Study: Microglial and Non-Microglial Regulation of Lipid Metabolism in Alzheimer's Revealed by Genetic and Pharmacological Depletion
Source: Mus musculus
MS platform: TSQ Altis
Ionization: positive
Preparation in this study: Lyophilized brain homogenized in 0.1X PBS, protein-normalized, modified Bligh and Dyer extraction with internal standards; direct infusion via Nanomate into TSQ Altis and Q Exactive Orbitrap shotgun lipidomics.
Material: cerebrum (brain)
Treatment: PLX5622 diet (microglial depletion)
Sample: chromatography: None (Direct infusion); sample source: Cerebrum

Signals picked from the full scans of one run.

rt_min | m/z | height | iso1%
9.54 | 702.5 | 3.1e5 | -
9.54 | 960.2 | 2.6e5 | -
9.57 | 914.1 | 4.7e5 | -
9.57 | 728.3 | 3.3e5 | -
9.57 | 667.5 | 3.1e5 | -
9.57 | 413.2 | 3.1e5 | -
9.57 | 655.5 | 2.8e5 | -
9.57 | 388.2 | 2.6e5 | -
9.57 | 945.0 | 2.6e5 | -
9.59 | 365.2 | 2.6e6 | -
9.59 | 908.5 | 3.2e5 | -
9.59 | 493.2 | 3.1e5 | -
9.59 | 443.2 | 3.0e5 | -
9.59 | 936.6 | 2.8e5 | -
9.59 | 933.7 | 2.7e5 | -
9.59 | 935.5 | 2.7e5 | -
9.61 | 433.2 | 4.8e5 | -
9.61 | 637.4 | 3.9e5 | -
9.61 | 866.8 | 3.1e5 | -
9.61 | 545.6 | 2.8e5 | -
9.63 | 716.1 | 3.3e5 | -
9.63 | 659.5 | 3.3e5 | -
9.63 | 569.1 | 3.1e5 | -
9.63 | 996.5 | 2.6e5 | -
9.63 | 984.5 | 2.5e5 | -
9.65 | 745.7 | 4.3e5 | -
9.65 | 930.6 | 3.0e5 | -
9.65 | 871.1 | 2.7e5 | -
9.65 | 652.2 | 2.6e5 | -
9.67 | 491.2 | 4.7e5 | -
9.67 | 688.2 | 3.1e5 | -
9.67 | 627.4 | 2.8e5 | -
9.67 | 619.2 | 2.8e5 | -
9.67 | 615.1 | 2.8e5 | -
9.67 | 591.3 | 2.7e5 | -
9.67 | 634.4 | 2.6e5 | -
9.70 | 689.8 | 3.1e5 | -
9.70 | 982.8 | 2.8e5 | -
9.70 | 617.3 | 2.8e5 | -
9.70 | 888.1 | 2.7e5 | -
9.70 | 904.5 | 2.6e5 | -
9.72 | 857.6 | 4.0e5 | -
9.72 | 565.0 | 3.6e5 | -
9.72 | 478.2 | 3.2e5 | -
9.72 | 587.2 | 2.8e5 | -
9.72 | 598.3 | 2.7e5 | -
9.74 | 425.2 | 9.1e5 | 34
9.74 | 621.3 | 4.3e5 | -
9.74 | 387.1 | 3.7e5 | -
9.74 | 979.4 | 2.8e5 | -
9.74 | 953.6 | 2.6e5 | -
9.76 | 364.3 | 1.4e6 | -
9.76 | 481.2 | 5.3e5 | -
9.76 | 466.2 | 5.2e5 | -
9.76 | 896.0 | 3.5e5 | -
9.76 | 395.2 | 3.5e5 | -
9.76 | 367.1 | 3.3e5 | -
9.76 | 398.2 | 3.1e5 | -
9.76 | 427.2 | 3.1e5 | -
9.76 | 916.7 | 3.0e5 | -
9.78 | 451.1 | 4.5e5 | -
9.78 | 453.2 | 4.2e5 | -
9.78 | 892.6 | 3.5e5 | -
9.80 | 461.2 | 7.2e5 | -
9.80 | 447.2 | 4.1e5 | -
9.80 | 597.3 | 3.8e5 | -
9.80 | 942.7 | 2.9e5 | -
9.80 | 483.2 | 2.6e5 | -
9.83 | 375.1 | 5.5e5 | -
9.83 | 463.2 | 4.7e5 | -
9.83 | 439.2 | 4.0e5 | -
9.83 | 911.8 | 2.9e5 | -
9.83 | 903.5 | 2.9e5 | -
9.83 | 875.6 | 2.6e5 | -
9.83 | 928.5 | 2.6e5 | -
9.85 | 409.2 | 4.4e5 | -
9.85 | 603.5 | 4.0e5 | -
9.85 | 479.2 | 3.5e5 | -
9.85 | 475.2 | 3.1e5 | -
9.85 | 909.9 | 2.9e5 | -
9.85 | 916.3 | 2.8e5 | 79
9.85 | 457.2 | 2.7e5 | -
9.85 | 924.4 | 2.6e5 | -
9.87 | 589.2 | 3.1e5 | -
9.87 | 970.5 | 2.9e5 | -
9.87 | 824.9 | 2.7e5 | -
9.87 | 933.1 | 2.7e5 | -
9.87 | 663.3 | 2.6e5 | -
9.87 | 948.1 | 2.6e5 | -
9.87 | 577.3 | 2.6e5 | -
9.87 | 400.2 | 2.6e5 | -
9.89 | 730.7 | 7.3e5 | -
9.89 | 688.4 | 3.9e5 | -
9.89 | 638.9 | 3.2e5 | -
9.89 | 486.3 | 2.8e5 | -
9.89 | 570.4 | 2.8e5 | -
9.89 | 438.2 | 2.6e5 | -
9.91 | 926.7 | 2.8e5 | -
9.91 | 930.9 | 2.7e5 | -
9.91 | 989.7 | 2.7e5 | -
